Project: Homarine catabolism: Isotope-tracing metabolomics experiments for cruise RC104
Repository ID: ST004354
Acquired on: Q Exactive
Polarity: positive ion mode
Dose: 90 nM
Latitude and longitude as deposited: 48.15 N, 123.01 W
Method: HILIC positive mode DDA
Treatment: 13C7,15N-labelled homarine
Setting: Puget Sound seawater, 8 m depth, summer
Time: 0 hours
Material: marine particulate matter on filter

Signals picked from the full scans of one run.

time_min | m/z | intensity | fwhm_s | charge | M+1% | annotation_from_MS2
10.93 | 217.963 | 6.1e4 | 73 | - | - |
10.93 | 115.958 | 5.4e4 | 40 | - | - |
10.93 | 174.994 | 5.1e4 | 46 | - | - |
10.96 | 156.984 | 3.3e5 | 66 | 1 | 5 |
10.96 | 192.123 | 2.7e5 | 18 | 1 | 9 |
10.98 | 159.076 | 2.3e6 | 18 | 1 | 6 |
10.98 | 198.010 | 4.7e5 | 56 | - | - |
10.98 | 174.087 | 1.2e5 | 23 | 1 | 7 |
11.00 | 176.092 | 3.3e5 | 27 | 1 | 9 | C7H14NO4+
11.00 | 200.008 | 1.5e5 | 69 | - | - |
11.02 | 185.031 | 5.1e4 | 49 | - | - |
11.05 | 82.014 | 1.2e5 | 23 | - | - |
11.05 | 175.108 | 4.8e4 | 16 | - | - |
11.07 | 252.144 | 8.9e6 | 18 | 1 | 11 | C10H22NO6+
11.07 | 104.107 | 1.0e5 | 20 | - | - |
11.07 | 259.129 | 8.2e4 | 18 | 1 | 12 | C11H19N2O5+
11.07 | 287.932 | 6.0e4 | 58 | - | - |
11.07 | 191.103 | 5.5e4 | 20 | - | - |
11.09 | 289.929 | 9.8e4 | 47 | 1 | 20 |
11.09 | 101.108 | 5.3e4 | 59 | - | - |
11.09 | 170.958 | 4.6e4 | 47 | - | - |
11.12 | 182.033 | 1.3e6 | 54 | 1 | 6 |
11.12 | 183.034 | 1.6e5 | 54 | - | - |
11.14 | 159.017 | 1.5e5 | 41 | 1 | 13 |
11.14 | 186.028 | 6.7e4 | 48 | - | - |
11.16 | 141.006 | 4.3e5 | 33 | 1 | 4 |
11.16 | 142.007 | 6.1e4 | 33 | - | - |
11.16 | 218.139 | 4.9e4 | 22 | - | - | C10H20NO4+
11.18 | 220.118 | 6.0e4 | 20 | - | - |
11.18 | 240.022 | 5.7e4 | 66 | - | - |
11.18 | 214.974 | 4.6e4 | 14 | - | - |
11.18 | 257.989 | 4.6e4 | 19 | - | - |
11.21 | 193.053 | 2.6e5 | 20 | 1 | 7 | C7H13O4S+
11.21 | 198.997 | 1.0e5 | 11 | - | - |
11.21 | 200.994 | 6.2e4 | 12 | 1 | 20 |
11.21 | 244.202 | 5.2e4 | 21 | 1 | 16 |
11.21 | 217.118 | 5.2e4 | 18 | - | - |
11.23 | 180.073 | 5.1e4 | 17 | - | - |
11.25 | 179.073 | 5.3e6 | 16 | 1 | 7 | C7H14O3S [M+H]+
11.27 | 166.046 | 7.2e5 | 33 | - | - |
11.27 | 117.055 | 3.6e5 | 16 | 1 | 4 |
11.27 | 62.061 | 2.1e5 | 208 | 1 | 4 |
11.27 | 120.066 | 1.4e5 | 23 | - | - |
11.30 | 245.113 | 3.5e6 | 17 | 1 | 11 |
11.30 | 210.051 | 4.8e4 | 7 | - | - |
11.32 | 73.532 | 6.6e4 | 84 | - | - |
11.32 | 123.100 | 4.9e4 | 155 | - | - |
11.34 | 126.022 | 6.3e5 | 18 | 1 | 2 |
11.34 | 206.102 | 9.2e4 | 21 | 1 | 11 | C8H16NO5+
11.34 | 230.044 | 8.4e4 | 16 | 1 | 15 |
11.34 | 303.118 | 5.1e4 | 19 | 1 | 15 | C12H19N2O7+
11.39 | 90.055 | 4.8e5 | 17 | 1 | 4 |
11.39 | 269.010 | 8.3e4 | 190 | - | - |
11.39 | 165.064 | 8.0e4 | 146 | - | - |
11.39 | 75.100 | 7.0e4 | 768 | - | - |
11.39 | 146.980 | 4.8e4 | 378 | - | - |
11.41 | 164.067 | 8.2e6 | 201 | - | - |
11.41 | 132.077 | 1.4e6 | 15 | 1 | 4 |
11.41 | 166.064 | 1.2e6 | 200 | 1 | 7 |
11.41 | 314.998 | 6.8e4 | 190 | - | - |
11.43 | 258.110 | 2.0e6 | 16 | 1 | 8 | C8H21NO6P+
11.43 | 209.048 | 9.1e5 | 21 | 1 | 7 |
11.43 | 130.047 | 1.2e5 | 23 | - | - |
11.43 | 115.123 | 7.6e4 | 240 | - | - |
11.43 | 201.039 | 4.3e4 | 190 | - | - |
11.45 | 90.092 | 5.0e5 | 37 | 1 | 5 |
11.45 | 125.045 | 8.5e4 | 198 | - | - |
11.45 | 194.077 | 4.5e4 | 19 | - | - |
11.49 | 159.076 | 1.9e6 | 16 | 1 | 7 | 5-hydroxyectoine, C6H10N2O3 [M+H]+
11.49 | 313.000 | 2.4e5 | 190 | 1 | 23 |
11.49 | 124.038 | 8.0e4 | 199 | - | - |
11.49 | 102.128 | 4.5e4 | 191 | - | - |
11.52 | 74.097 | 1.7e6 | 1070 | - | - |
11.52 | 148.043 | 7.6e4 | 16 | - | - |
11.54 | 165.068 | 1.0e6 | 201 | 1 | 8 |
11.54 | 165.070 | 5.2e5 | 198 | 1 | 16 |
11.54 | 95.044 | 2.5e5 | 714 | - | - |
11.54 | 239.021 | 1.2e5 | 189 | - | - |
11.54 | 202.107 | 9.1e4 | 17 | - | - | C9H16NO4+
11.54 | 204.123 | 8.8e4 | 23 | 1 | 10 | C9H18NO4+
11.54 | 241.019 | 5.3e4 | 190 | - | - |
11.56 | 183.028 | 2.2e5 | 190 | - | - |
11.56 | 225.021 | 1.3e5 | 190 | - | - |
11.56 | 199.041 | 1.3e5 | 190 | - | - |
11.58 | 181.031 | 8.8e5 | 190 | - | - |
11.58 | 333.129 | 8.2e5 | 18 | 1 | 14 |
11.58 | 166.046 | 8.0e5 | 20 | - | - |
11.58 | 195.069 | 6.2e4 | 15 | - | - |
11.58 | 84.012 | 5.4e4 | 40 | - | - |
11.65 | 130.050 | 7.2e5 | 18 | - | - |
11.65 | 84.045 | 1.3e5 | 18 | 1 | 8 |
11.65 | 120.066 | 1.3e5 | 16 | 1 | 5 |
11.67 | 147.076 | 1.1e6 | 18 | 1 | 5 | Glutamine, C5H10N2O3 [M+H]+
11.77 | 168.044 | 1.2e5 | 202 | - | - |
11.81 | 166.046 | 8.1e5 | 83 | - | - |
11.81 | 146.092 | 7.4e4 | 17 | - | - |
11.81 | 132.102 | 5.2e4 | 18 | - | - |
11.84 | 133.061 | 6.6e4 | 21 | - | - |
11.86 | 88.040 | 5.4e4 | 19 | - | - |
11.95 | 360.150 | 4.5e4 | 29 | 1 | 19 |
